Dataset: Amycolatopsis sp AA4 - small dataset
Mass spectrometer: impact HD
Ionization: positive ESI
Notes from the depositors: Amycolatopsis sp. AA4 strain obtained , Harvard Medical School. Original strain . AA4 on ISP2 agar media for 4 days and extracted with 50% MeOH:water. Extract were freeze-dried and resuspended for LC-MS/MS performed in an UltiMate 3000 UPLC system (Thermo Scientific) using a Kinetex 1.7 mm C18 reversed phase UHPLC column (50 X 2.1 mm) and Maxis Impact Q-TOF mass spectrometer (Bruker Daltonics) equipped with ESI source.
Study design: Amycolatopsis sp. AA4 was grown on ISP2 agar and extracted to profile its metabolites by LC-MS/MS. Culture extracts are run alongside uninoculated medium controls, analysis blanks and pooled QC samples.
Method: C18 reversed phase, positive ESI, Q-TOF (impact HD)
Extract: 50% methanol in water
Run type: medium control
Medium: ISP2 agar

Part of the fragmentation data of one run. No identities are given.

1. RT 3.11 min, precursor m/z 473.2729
x=70.033 y=50
x=84.050 y=38
x=86.067 y=45
x=110.045 y=32
x=116.045 y=13
x=120.055 y=51
x=128.082 y=17
x=129.077 y=77
x=130.041 y=12
x=136.053 y=14
x=156.057 y=13
x=159.070 y=20
x=183.129 y=41
x=184.081 y=14
x=195.094 y=12
x=197.111 y=18
x=201.106 y=19
x=203.085 y=18
x=211.127 y=18
x=217.116 y=31
x=229.102 y=15
x=229.139 y=57
x=245.113 y=14
x=263.125 y=100
x=264.126 y=12
x=309.149 y=12
x=326.198 y=22
x=360.182 y=39

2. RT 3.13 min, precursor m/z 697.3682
x=70.033 y=4
x=129.078 y=2
x=141.079 y=5
x=169.077 y=20
x=186.068 y=2
x=200.122 y=5
x=205.079 y=3
x=255.131 y=3
x=283.128 y=100
x=284.130 y=16
x=302.139 y=52
x=303.142 y=11
x=351.195 y=5
x=368.221 y=37
x=369.224 y=9
x=379.190 y=7
x=380.188 y=4
x=396.217 y=46
x=397.221 y=10
x=415.228 y=5
x=465.278 y=4
x=493.274 y=5
x=697.369 y=31

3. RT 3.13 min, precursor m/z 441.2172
x=70.034 y=3
x=84.051 y=4
x=86.067 y=16
x=100.084 y=3
x=110.044 y=3
x=120.055 y=10
x=128.082 y=100
x=129.083 y=14
x=136.051 y=2
x=156.044 y=3
x=162.071 y=3
x=164.085 y=6
x=166.065 y=10
x=183.129 y=2
x=194.100 y=2
x=208.079 y=11
x=212.111 y=4
x=229.138 y=3
x=230.123 y=17
x=244.084 y=2
x=248.136 y=3
x=275.162 y=4
x=279.158 y=6
x=308.122 y=2
x=321.170 y=20
x=322.173 y=4
x=357.172 y=9

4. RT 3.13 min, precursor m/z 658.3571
x=70.033 y=22
x=84.051 y=18
x=86.067 y=31
x=110.045 y=14
x=120.056 y=27
x=129.078 y=60
x=136.051 y=13
x=141.078 y=11
x=159.070 y=15
x=169.077 y=29
x=183.129 y=16
x=185.146 y=15
x=211.127 y=13
x=213.108 y=14
x=215.122 y=20
x=229.105 y=12
x=229.139 y=61
x=245.099 y=18
x=263.125 y=96
x=264.127 y=17
x=283.127 y=100
x=284.131 y=22
x=368.220 y=31
x=396.217 y=37
x=447.220 y=12
x=655.365 y=12
x=656.339 y=16
x=658.355 y=20

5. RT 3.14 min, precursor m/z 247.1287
x=72.047 y=4
x=85.011 y=4
x=91.027 y=7
x=93.043 y=3
x=103.027 y=13
x=105.043 y=8
x=113.008 y=20
x=117.044 y=6
x=118.039 y=2
x=119.047 y=4
x=120.056 y=100
x=121.059 y=7
x=129.048 y=3
x=130.040 y=5
x=131.048 y=3
x=132.056 y=2
x=144.058 y=3
x=148.053 y=3
x=154.051 y=3
x=156.067 y=8
x=157.078 y=7
x=174.108 y=54
x=175.110 y=7
x=201.084 y=8
x=202.105 y=4
x=219.133 y=4
x=247.127 y=2

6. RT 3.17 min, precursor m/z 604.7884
x=70.034 y=14
x=84.051 y=4
x=86.066 y=15
x=110.045 y=6
x=120.056 y=12
x=129.078 y=20
x=136.051 y=4
x=156.054 y=4
x=173.108 y=5
x=183.130 y=6
x=188.052 y=4
x=201.105 y=7
x=203.084 y=4
x=205.080 y=11
x=211.128 y=5
x=213.107 y=7
x=215.121 y=4
x=229.105 y=5
x=229.138 y=14
x=243.121 y=4
x=245.102 y=5
x=263.125 y=15
x=302.139 y=100
x=303.141 y=19
x=305.125 y=6
x=415.228 y=5
x=512.208 y=11
x=602.304 y=7

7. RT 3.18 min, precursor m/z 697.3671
x=70.034 y=9
x=86.066 y=15
x=110.045 y=7
x=120.055 y=9
x=129.078 y=30
x=141.079 y=9
x=169.076 y=26
x=183.130 y=7
x=200.122 y=7
x=205.080 y=6
x=211.127 y=8
x=215.122 y=7
x=229.139 y=16
x=263.126 y=10
x=283.128 y=100
x=284.129 y=20
x=302.139 y=74
x=303.141 y=14
x=325.143 y=10
x=351.195 y=7
x=368.220 y=36
x=369.218 y=9
x=379.191 y=6
x=396.217 y=41
x=397.216 y=14
x=415.228 y=6
x=493.271 y=5
x=697.368 y=32

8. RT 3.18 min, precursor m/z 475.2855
x=70.033 y=38
x=72.049 y=9
x=84.051 y=15
x=86.067 y=32
x=110.045 y=19
x=120.056 y=55
x=128.082 y=17
x=129.078 y=46
x=130.038 y=8
x=136.052 y=12
x=147.090 y=8
x=159.069 y=14
x=166.068 y=11
x=169.113 y=8
x=170.040 y=7
x=183.129 y=12
x=185.108 y=9
x=185.145 y=13
x=188.051 y=8
x=211.128 y=8
x=213.107 y=8
x=217.117 y=27
x=218.118 y=7
x=229.138 y=68
x=245.113 y=16
x=263.126 y=100
x=264.129 y=14
x=326.198 y=28

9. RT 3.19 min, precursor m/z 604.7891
x=70.033 y=31
x=84.051 y=24
x=86.067 y=64
x=110.045 y=19
x=120.055 y=51
x=129.077 y=100
x=136.051 y=30
x=162.070 y=38
x=171.093 y=15
x=201.105 y=19
x=203.087 y=17
x=211.128 y=17
x=213.107 y=60
x=215.087 y=17
x=215.122 y=37
x=229.101 y=19
x=229.140 y=74
x=233.112 y=15
x=243.119 y=18
x=244.117 y=17
x=263.126 y=73
x=279.122 y=16
x=279.154 y=15
x=302.137 y=51
x=321.170 y=49
x=328.177 y=20
x=357.173 y=19
x=602.297 y=34

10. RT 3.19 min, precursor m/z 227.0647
x=70.031 y=4
x=110.034 y=3
x=111.035 y=2
x=112.013 y=11
x=123.030 y=3
x=128.024 y=7
x=132.019 y=5
x=135.069 y=3
x=138.032 y=7
x=140.027 y=17
x=151.098 y=2
x=155.038 y=38
x=156.022 y=23
x=167.040 y=100
x=168.043 y=11
x=170.037 y=2
x=179.097 y=4
x=180.085 y=4
x=183.036 y=31
x=184.041 y=3
x=185.051 y=62
x=186.056 y=5
x=195.034 y=3
x=196.081 y=2
x=201.046 y=24
x=211.033 y=3
x=213.050 y=4
x=225.122 y=7

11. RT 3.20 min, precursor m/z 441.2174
x=70.033 y=42
x=72.049 y=13
x=84.051 y=45
x=86.067 y=44
x=110.044 y=60
x=120.055 y=59
x=128.083 y=19
x=129.078 y=100
x=130.040 y=22
x=130.060 y=13
x=132.056 y=14
x=132.077 y=16
x=136.051 y=16
x=144.059 y=14
x=156.055 y=23
x=159.071 y=15
x=162.070 y=30
x=166.066 y=13
x=170.038 y=13
x=182.062 y=13
x=183.130 y=67
x=185.146 y=14
x=188.052 y=13
x=211.127 y=54
x=226.103 y=14
x=229.139 y=57
x=326.195 y=16
x=439.206 y=13

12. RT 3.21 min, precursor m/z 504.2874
x=70.034 y=18
x=84.051 y=28
x=86.067 y=53
x=102.028 y=12
x=110.045 y=15
x=116.045 y=27
x=120.055 y=35
x=128.082 y=66
x=129.078 y=100
x=136.052 y=9
x=147.090 y=11
x=166.065 y=8
x=199.163 y=14
x=201.105 y=12
x=212.111 y=29
x=217.116 y=11
x=229.104 y=9
x=229.138 y=12
x=230.123 y=33
x=240.116 y=10
x=241.176 y=56
x=242.177 y=8
x=248.135 y=27
x=263.124 y=23
x=269.173 y=34
x=325.201 y=13
x=360.182 y=12
x=501.288 y=18

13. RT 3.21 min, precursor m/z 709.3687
x=70.034 y=7
x=86.067 y=9
x=110.045 y=5
x=120.055 y=9
x=129.078 y=18
x=181.077 y=23
x=182.083 y=4
x=183.130 y=4
x=205.080 y=4
x=211.127 y=5
x=215.124 y=6
x=229.138 y=7
x=243.118 y=4
x=244.113 y=4
x=263.125 y=7
x=267.130 y=5
x=295.128 y=100
x=296.132 y=18
x=302.138 y=70
x=303.142 y=12
x=363.197 y=7
x=380.221 y=27
x=381.223 y=5
x=408.217 y=23
x=409.218 y=6
x=706.350 y=3
x=707.352 y=5
x=709.365 y=9

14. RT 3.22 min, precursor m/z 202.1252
x=71.018 y=2
x=72.050 y=10
x=86.067 y=100
x=87.071 y=4
x=118.043 y=2
x=130.041 y=3
x=132.077 y=12
x=155.048 y=2
x=156.150 y=2
x=161.061 y=2
x=188.021 y=2

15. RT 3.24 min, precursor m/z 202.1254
x=72.049 y=15
x=86.067 y=100
x=87.070 y=2
x=108.018 y=3
x=115.027 y=2
x=116.036 y=2
x=132.078 y=19
x=136.015 y=2
x=161.025 y=2

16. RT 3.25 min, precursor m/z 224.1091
x=120.056 y=3
x=132.055 y=3
x=133.065 y=2
x=148.089 y=5
x=155.049 y=2
x=159.070 y=2
x=181.057 y=3
x=182.064 y=100
x=183.069 y=17

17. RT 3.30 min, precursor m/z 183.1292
x=72.050 y=19
x=80.019 y=2
x=98.033 y=2
x=113.012 y=3
x=130.042 y=20
x=135.080 y=2
x=136.050 y=2
x=137.043 y=5
x=139.069 y=3
x=140.026 y=65
x=141.030 y=4
x=143.052 y=3
x=152.071 y=3
x=156.044 y=3
x=157.054 y=18
x=158.039 y=4
x=163.073 y=3
x=166.031 y=7
x=167.039 y=100
x=168.044 y=6
x=181.062 y=3

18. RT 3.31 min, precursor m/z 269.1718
x=86.066 y=14
x=105.041 y=13
x=111.029 y=72
x=119.983 y=50
x=121.053 y=17
x=135.069 y=20
x=136.038 y=38
x=137.995 y=100
x=146.002 y=27
x=164.015 y=17
x=179.133 y=22
x=181.114 y=56
x=185.053 y=16
x=191.136 y=29
x=193.058 y=20
x=197.108 y=12
x=205.152 y=27
x=206.066 y=45
x=207.072 y=18
x=208.079 y=14
x=211.068 y=16
x=222.063 y=12
x=224.076 y=26
x=225.105 y=58
x=233.147 y=23
x=235.068 y=13
x=252.075 y=14
x=253.081 y=28

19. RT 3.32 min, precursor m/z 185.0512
x=72.048 y=13
x=77.009 y=4
x=115.026 y=7
x=116.024 y=4
x=118.040 y=3
x=123.017 y=3
x=128.026 y=4
x=130.040 y=25
x=131.023 y=3
x=140.026 y=84
x=141.025 y=7
x=142.031 y=3
x=143.083 y=3
x=144.038 y=3
x=156.044 y=4
x=157.053 y=13
x=166.030 y=5
x=167.040 y=100
x=168.041 y=13
x=185.051 y=63

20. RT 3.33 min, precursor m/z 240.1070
x=67.021 y=7
x=82.036 y=36
x=92.020 y=10
x=94.037 y=50
x=96.016 y=5
x=105.043 y=6
x=107.060 y=6
x=108.019 y=10
x=110.033 y=49
x=120.056 y=9
x=121.025 y=7
x=122.071 y=6
x=131.059 y=7
x=132.056 y=8
x=133.065 y=11
x=136.051 y=10
x=138.031 y=100
x=148.089 y=51
x=149.091 y=6
x=167.043 y=6
x=176.087 y=6
x=185.089 y=7
x=186.096 y=8
x=194.099 y=26
x=196.114 y=9
x=222.086 y=9
x=222.113 y=6
x=238.143 y=12

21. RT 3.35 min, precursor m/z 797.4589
x=86.067 y=12
x=116.044 y=5
x=120.056 y=10
x=129.078 y=15
x=155.059 y=9
x=172.089 y=7
x=211.127 y=6
x=213.106 y=100
x=214.109 y=16
x=215.120 y=7
x=229.139 y=9
x=263.125 y=10
x=268.151 y=29
x=269.155 y=6
x=326.200 y=9
x=353.245 y=14
x=381.242 y=16
x=438.264 y=6
x=444.257 y=13
x=472.249 y=23
x=473.255 y=6
x=557.344 y=18
x=558.348 y=6
x=585.339 y=52
x=586.340 y=22
x=593.368 y=7
x=794.393 y=6
x=795.405 y=7

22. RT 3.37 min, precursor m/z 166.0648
x=79.024 y=6
x=84.929 y=3
x=91.024 y=14
x=92.024 y=4
x=103.027 y=84
x=104.030 y=5
x=105.017 y=9
x=120.055 y=100
x=121.057 y=8
x=122.070 y=4
x=133.052 y=4
x=149.083 y=3
x=164.071 y=5

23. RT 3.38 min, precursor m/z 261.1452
x=84.050 y=6
x=86.067 y=16
x=91.025 y=6
x=103.026 y=11
x=105.044 y=7
x=113.008 y=18
x=114.015 y=4
x=114.065 y=4
x=120.055 y=100
x=129.044 y=3
x=130.042 y=4
x=131.025 y=7
x=132.057 y=6
x=146.035 y=3
x=146.071 y=4
x=148.055 y=3
x=166.052 y=3
x=168.053 y=3
x=170.083 y=6
x=181.056 y=30
x=182.061 y=4
x=188.123 y=37
x=194.099 y=3
x=198.075 y=5
x=216.120 y=3
x=221.054 y=8
x=233.148 y=4
x=259.109 y=55

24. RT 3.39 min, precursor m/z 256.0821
x=103.027 y=2
x=115.028 y=11
x=117.043 y=3
x=141.046 y=3
x=154.043 y=2
x=155.062 y=4
x=165.048 y=38
x=166.051 y=5
x=167.052 y=21
x=168.059 y=6
x=180.060 y=28
x=181.064 y=12
x=182.077 y=100
x=183.081 y=11
x=199.034 y=4
x=208.059 y=2
x=210.074 y=27
x=211.077 y=5
x=228.086 y=20
x=229.090 y=2

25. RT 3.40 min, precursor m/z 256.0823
x=91.025 y=3
x=103.028 y=3
x=115.028 y=15
x=117.043 y=4
x=141.047 y=4
x=154.043 y=8
x=155.063 y=6
x=165.048 y=36
x=166.053 y=7
x=167.052 y=30
x=168.058 y=5
x=180.061 y=32
x=181.058 y=27
x=182.077 y=100
x=183.079 y=8
x=185.052 y=3
x=185.085 y=2
x=199.037 y=5
x=207.094 y=2
x=208.058 y=2
x=210.074 y=22
x=211.076 y=4
x=226.068 y=3
x=228.085 y=20
x=229.088 y=6

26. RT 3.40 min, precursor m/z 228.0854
x=80.018 y=3
x=91.025 y=5
x=95.058 y=3
x=103.026 y=5
x=105.045 y=4
x=107.022 y=5
x=115.028 y=10
x=116.042 y=4
x=117.046 y=4
x=129.045 y=5
x=141.046 y=3
x=143.048 y=4
x=144.057 y=4
x=153.046 y=5
x=155.061 y=4
x=156.058 y=10
x=165.049 y=37
x=166.050 y=3
x=167.052 y=26
x=168.058 y=5
x=180.061 y=31
x=181.066 y=5
x=182.077 y=100
x=183.080 y=9
x=184.086 y=3
x=196.081 y=4
x=211.106 y=4
x=228.085 y=10

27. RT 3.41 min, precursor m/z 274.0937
x=84.052 y=8
x=91.025 y=6
x=105.042 y=10
x=115.028 y=15
x=117.042 y=6
x=120.053 y=7
x=141.045 y=6
x=143.038 y=8
x=146.035 y=8
x=155.066 y=7
x=161.049 y=23
x=162.051 y=7
x=165.049 y=46
x=166.051 y=8
x=167.052 y=22
x=168.053 y=9
x=180.061 y=37
x=181.067 y=11
x=182.077 y=100
x=183.080 y=10
x=195.049 y=6
x=210.074 y=21
x=228.085 y=19
x=229.115 y=10
x=255.136 y=6
x=256.086 y=7
x=257.085 y=6
x=274.094 y=6

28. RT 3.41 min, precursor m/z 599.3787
x=70.033 y=27
x=84.051 y=28
x=86.067 y=66
x=89.032 y=23
x=110.045 y=33
x=120.055 y=52
x=129.077 y=100
x=133.062 y=38
x=136.051 y=26
x=154.066 y=18
x=159.069 y=19
x=177.091 y=23
x=183.129 y=21
x=213.106 y=21
x=215.122 y=29
x=221.119 y=25
x=229.139 y=61
x=245.104 y=17
x=263.124 y=41
x=302.140 y=19
x=312.126 y=17
x=326.196 y=19
x=360.182 y=22
x=596.266 y=18
x=596.306 y=20
x=596.341 y=22
x=597.283 y=32
x=597.332 y=24

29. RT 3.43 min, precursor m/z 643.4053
x=70.033 y=9
x=86.067 y=23
x=89.031 y=53
x=102.039 y=8
x=110.045 y=9
x=120.056 y=17
x=124.055 y=15
x=129.077 y=20
x=131.044 y=12
x=133.062 y=100
x=155.077 y=25
x=177.092 y=65
x=178.096 y=8
x=183.128 y=7
x=187.090 y=6
x=199.164 y=7
x=201.107 y=7
x=211.125 y=7
x=215.122 y=10
x=221.121 y=21
x=229.139 y=19
x=243.134 y=9
x=244.113 y=7
x=263.125 y=16
x=330.190 y=9
x=360.188 y=7
x=640.343 y=10
x=641.335 y=17

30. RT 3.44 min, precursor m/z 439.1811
x=70.032 y=30
x=84.052 y=29
x=86.067 y=45
x=110.045 y=47
x=120.056 y=43
x=128.084 y=21
x=129.078 y=34
x=130.039 y=14
x=136.052 y=21
x=156.054 y=14
x=166.068 y=14
x=183.127 y=17
x=209.112 y=18
x=211.124 y=16
x=234.103 y=17
x=246.113 y=16
x=257.116 y=18
x=259.108 y=14
x=260.106 y=13
x=277.113 y=16
x=295.132 y=28
x=297.145 y=13
x=333.151 y=18
x=341.138 y=16
x=375.159 y=13
x=393.170 y=13
x=437.170 y=21
x=439.181 y=100

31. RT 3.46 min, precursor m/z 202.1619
x=69.038 y=5
x=79.024 y=7
x=83.055 y=14
x=91.024 y=5
x=105.041 y=8
x=116.024 y=13
x=119.034 y=5
x=134.036 y=8
x=135.176 y=5
x=142.136 y=100
x=143.137 y=6
x=144.021 y=40
x=154.047 y=5
x=162.076 y=5
x=184.048 y=6
x=187.006 y=5

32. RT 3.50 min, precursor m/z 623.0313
x=70.033 y=4
x=84.051 y=5
x=86.067 y=11
x=110.045 y=5
x=120.055 y=7
x=129.077 y=15
x=229.138 y=6
x=263.125 y=4
x=289.933 y=7
x=331.943 y=7
x=333.940 y=4
x=352.933 y=4
x=353.949 y=4
x=393.963 y=19
x=395.962 y=4
x=413.972 y=10
x=415.966 y=9
x=455.984 y=19
x=457.983 y=6
x=475.990 y=18
x=477.985 y=30
x=540.003 y=90
x=541.008 y=10
x=558.015 y=25
x=621.328 y=4
x=623.032 y=100

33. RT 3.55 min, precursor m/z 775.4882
x=86.067 y=32
x=89.031 y=40
x=120.055 y=16
x=129.078 y=29
x=133.062 y=100
x=145.025 y=11
x=166.067 y=15
x=175.076 y=12
x=177.092 y=73
x=183.130 y=9
x=187.089 y=11
x=201.102 y=17
x=211.127 y=14
x=221.122 y=22
x=229.138 y=21
x=244.115 y=11
x=245.061 y=10
x=245.101 y=12
x=261.113 y=10
x=263.125 y=20
x=265.150 y=11
x=302.133 y=12
x=309.180 y=11
x=755.323 y=10
x=772.371 y=28
x=772.423 y=19
x=773.365 y=19
x=773.418 y=26

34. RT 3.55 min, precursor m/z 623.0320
x=70.034 y=5
x=86.068 y=7
x=110.045 y=5
x=120.054 y=6
x=129.078 y=9
x=215.123 y=3
x=229.140 y=6
x=263.124 y=4
x=269.922 y=4
x=289.929 y=3
x=331.944 y=7
x=351.948 y=6
x=353.948 y=4
x=393.965 y=13
x=413.970 y=8
x=415.965 y=10
x=455.981 y=12
x=457.979 y=4
x=475.990 y=14
x=477.986 y=27
x=540.005 y=70
x=541.006 y=8
x=558.014 y=23
x=620.326 y=7
x=621.327 y=4
x=623.032 y=100

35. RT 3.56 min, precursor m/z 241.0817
x=140.028 y=6
x=167.040 y=78
x=168.043 y=9
x=169.055 y=27
x=170.057 y=2
x=185.052 y=53
x=186.055 y=8
x=193.057 y=26
x=194.061 y=3
x=195.035 y=2
x=195.075 y=4
x=205.059 y=3
x=206.067 y=9
x=211.069 y=100
x=212.073 y=11
x=223.070 y=57
x=224.074 y=5
x=241.082 y=6

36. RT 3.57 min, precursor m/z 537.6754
x=70.033 y=12
x=72.050 y=13
x=80.025 y=11
x=84.051 y=11
x=86.067 y=32
x=87.015 y=14
x=89.030 y=45
x=102.039 y=24
x=110.044 y=26
x=120.056 y=30
x=124.056 y=30
x=129.078 y=36
x=133.061 y=100
x=146.070 y=16
x=155.077 y=21
x=156.056 y=19
x=166.065 y=10
x=177.092 y=34
x=183.130 y=11
x=197.109 y=9
x=201.104 y=11
x=211.126 y=10
x=221.121 y=16
x=229.138 y=17
x=423.220 y=20
x=439.249 y=9
x=535.272 y=14
x=535.308 y=13

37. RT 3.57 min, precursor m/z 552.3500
x=84.050 y=7
x=86.068 y=11
x=87.015 y=8
x=89.031 y=48
x=102.040 y=26
x=110.043 y=7
x=120.054 y=12
x=124.055 y=29
x=129.078 y=24
x=131.045 y=7
x=133.062 y=100
x=134.064 y=7
x=146.071 y=16
x=155.076 y=16
x=166.067 y=6
x=168.086 y=9
x=175.077 y=7
x=177.092 y=58
x=178.096 y=9
x=199.108 y=13
x=221.122 y=18
x=229.138 y=11
x=309.180 y=5
x=423.214 y=6
x=536.307 y=14
x=549.285 y=6
x=550.241 y=7
x=550.266 y=7

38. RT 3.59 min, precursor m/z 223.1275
x=94.038 y=4
x=107.033 y=3
x=108.054 y=4
x=109.048 y=2
x=121.051 y=39
x=122.058 y=15
x=123.057 y=3
x=134.060 y=33
x=135.067 y=54
x=136.073 y=10
x=147.070 y=3
x=148.076 y=5
x=149.085 y=5
x=162.057 y=2
x=162.095 y=4
x=163.065 y=49
x=163.102 y=11
x=164.066 y=4
x=164.104 y=2
x=177.119 y=76
x=178.123 y=14
x=181.077 y=100
x=182.081 y=6
x=194.086 y=6
x=205.116 y=28
x=206.118 y=4
x=208.103 y=8
x=223.128 y=32

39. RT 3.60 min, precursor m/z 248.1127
x=79.024 y=9
x=82.036 y=4
x=91.025 y=11
x=96.052 y=5
x=103.027 y=21
x=105.043 y=4
x=106.038 y=6
x=107.022 y=14
x=110.033 y=20
x=111.041 y=4
x=118.040 y=5
x=120.055 y=14
x=128.038 y=13
x=129.045 y=4
x=131.027 y=4
x=131.058 y=4
x=135.030 y=5
x=143.061 y=14
x=144.058 y=10
x=160.090 y=100
x=161.093 y=14
x=172.092 y=4
x=184.093 y=31
x=185.095 y=6
x=202.104 y=38
x=203.107 y=4
x=206.099 y=15
x=248.113 y=5

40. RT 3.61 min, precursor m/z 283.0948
x=167.039 y=82
x=168.047 y=41
x=169.054 y=27
x=179.099 y=6
x=182.064 y=5
x=183.036 y=10
x=185.051 y=84
x=186.054 y=7
x=193.057 y=16
x=195.073 y=17
x=196.080 y=15
x=206.066 y=39
x=207.073 y=18
x=211.069 y=44
x=212.073 y=6
x=213.049 y=10
x=219.075 y=15
x=221.054 y=7
x=222.062 y=84
x=223.070 y=53
x=224.076 y=17
x=235.071 y=24
x=236.076 y=9
x=237.087 y=24
x=247.072 y=27
x=265.083 y=100
x=266.086 y=18
x=283.094 y=63

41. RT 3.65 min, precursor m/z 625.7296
x=86.067 y=3
x=89.031 y=5
x=120.055 y=4
x=129.078 y=6
x=133.061 y=8
x=155.076 y=2
x=177.093 y=4
x=229.139 y=3
x=263.125 y=3
x=475.992 y=2
x=477.984 y=2
x=540.001 y=9
x=541.009 y=4
x=558.025 y=3
x=622.028 y=90
x=623.032 y=100
x=623.327 y=3
x=624.033 y=17

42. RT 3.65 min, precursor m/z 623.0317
x=84.051 y=5
x=86.066 y=6
x=120.055 y=6
x=129.078 y=9
x=133.061 y=6
x=269.925 y=5
x=289.932 y=5
x=329.950 y=4
x=331.945 y=10
x=351.950 y=8
x=393.963 y=22
x=413.969 y=11
x=415.967 y=11
x=455.981 y=16
x=457.979 y=6
x=475.989 y=16
x=477.985 y=32
x=540.004 y=94
x=541.005 y=8
x=558.015 y=28
x=623.033 y=100

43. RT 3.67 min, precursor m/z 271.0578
x=91.026 y=9
x=105.043 y=39
x=115.027 y=8
x=129.079 y=8
x=136.037 y=10
x=137.024 y=10
x=137.040 y=10
x=138.067 y=9
x=151.054 y=7
x=154.043 y=10
x=156.049 y=8
x=167.040 y=45
x=168.044 y=7
x=169.054 y=15
x=181.057 y=13
x=185.049 y=32
x=195.038 y=97
x=196.040 y=8
x=207.074 y=8
x=210.074 y=10
x=213.048 y=8
x=225.049 y=77
x=226.050 y=8
x=226.199 y=14
x=243.061 y=100
x=244.066 y=17
x=269.095 y=13
x=269.190 y=13

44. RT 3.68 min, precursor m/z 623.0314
x=86.067 y=7
x=120.055 y=8
x=129.078 y=10
x=263.125 y=4
x=289.933 y=5
x=290.917 y=4
x=291.928 y=4
x=311.935 y=4
x=331.943 y=7
x=351.950 y=5
x=393.965 y=15
x=395.956 y=4
x=413.972 y=11
x=415.966 y=11
x=455.983 y=15
x=457.980 y=5
x=475.989 y=17
x=477.986 y=29
x=540.004 y=75
x=541.008 y=8
x=558.018 y=23
x=623.031 y=100

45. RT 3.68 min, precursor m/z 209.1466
x=70.031 y=6
x=84.051 y=5
x=107.037 y=5
x=108.054 y=5
x=119.034 y=10
x=119.059 y=5
x=121.051 y=14
x=122.059 y=14
x=123.067 y=16
x=131.048 y=5
x=134.060 y=18
x=135.068 y=33
x=137.050 y=5
x=137.086 y=5
x=138.103 y=5
x=140.026 y=29
x=152.071 y=5
x=153.079 y=66
x=162.035 y=12
x=167.039 y=100
x=168.041 y=5
x=169.053 y=13
x=179.135 y=10
x=185.051 y=45
x=189.121 y=9
x=191.136 y=17
x=193.056 y=8
x=209.147 y=7

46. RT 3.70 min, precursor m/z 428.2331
x=70.033 y=42
x=84.052 y=13
x=86.067 y=28
x=110.044 y=6
x=112.061 y=5
x=120.056 y=18
x=129.077 y=21
x=130.037 y=6
x=132.054 y=6
x=136.049 y=5
x=143.060 y=6
x=152.047 y=7
x=154.138 y=5
x=159.069 y=5
x=188.050 y=8
x=198.131 y=14
x=203.085 y=100
x=204.087 y=12
x=211.128 y=28
x=212.092 y=5
x=226.108 y=5
x=236.080 y=5
x=239.124 y=5
x=253.078 y=6
x=266.116 y=9
x=267.122 y=7
x=297.154 y=5
x=408.182 y=8

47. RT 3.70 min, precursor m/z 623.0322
x=86.067 y=7
x=120.056 y=5
x=129.078 y=9
x=289.929 y=6
x=290.917 y=5
x=331.943 y=10
x=351.949 y=6
x=393.966 y=15
x=411.973 y=4
x=413.970 y=12
x=415.966 y=10
x=455.983 y=16
x=457.978 y=6
x=475.989 y=17
x=477.987 y=33
x=540.005 y=83
x=541.003 y=11
x=558.014 y=30
x=620.342 y=4
x=623.032 y=100

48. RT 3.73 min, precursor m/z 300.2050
x=70.033 y=3
x=82.036 y=2
x=86.067 y=4
x=100.047 y=24
x=105.044 y=3
x=108.017 y=2
x=121.078 y=3
x=123.056 y=8
x=128.046 y=100
x=129.049 y=7
x=130.040 y=3
x=131.062 y=2
x=136.051 y=6
x=138.084 y=2
x=142.063 y=52
x=164.051 y=3
x=165.051 y=2
x=168.059 y=5
x=182.079 y=4
x=186.074 y=3
x=188.072 y=25
x=196.056 y=3
x=199.066 y=2
x=254.197 y=10
x=257.112 y=2
x=258.043 y=2
x=286.037 y=3
x=300.204 y=5

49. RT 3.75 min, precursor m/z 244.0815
x=70.033 y=7
x=79.023 y=9
x=80.021 y=5
x=88.047 y=7
x=91.025 y=22
x=102.063 y=6
x=103.026 y=34
x=105.043 y=49
x=106.060 y=10
x=107.022 y=10
x=107.059 y=4
x=120.054 y=4
x=128.038 y=6
x=129.046 y=5
x=131.025 y=17
x=143.061 y=4
x=152.039 y=6
x=153.046 y=14
x=154.049 y=5
x=155.051 y=14
x=167.054 y=5
x=168.060 y=50
x=169.066 y=10
x=170.076 y=100
x=171.079 y=13
x=180.060 y=15
x=198.073 y=23
x=228.215 y=16

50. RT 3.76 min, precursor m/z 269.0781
x=105.042 y=3
x=136.037 y=8
x=157.075 y=3
x=167.040 y=29
x=168.043 y=5
x=169.054 y=2
x=185.052 y=35
x=186.053 y=6
x=195.037 y=2
x=195.073 y=2
x=206.068 y=5
x=207.066 y=3
x=223.070 y=100
x=224.073 y=13
x=251.068 y=19
x=252.069 y=3
x=269.079 y=5

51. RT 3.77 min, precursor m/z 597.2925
x=70.033 y=11
x=72.049 y=6
x=84.051 y=8
x=86.065 y=10
x=116.047 y=5
x=120.055 y=100
x=121.059 y=9
x=129.077 y=20
x=141.044 y=5
x=145.026 y=5
x=147.090 y=5
x=156.054 y=5
x=166.064 y=10
x=172.110 y=4
x=183.129 y=11
x=201.103 y=5
x=209.109 y=5
x=215.121 y=5
x=229.141 y=5
x=237.105 y=5
x=245.102 y=6
x=255.061 y=5
x=263.128 y=5
x=266.164 y=5
x=313.143 y=10
x=368.179 y=4
x=594.270 y=5
x=597.284 y=6
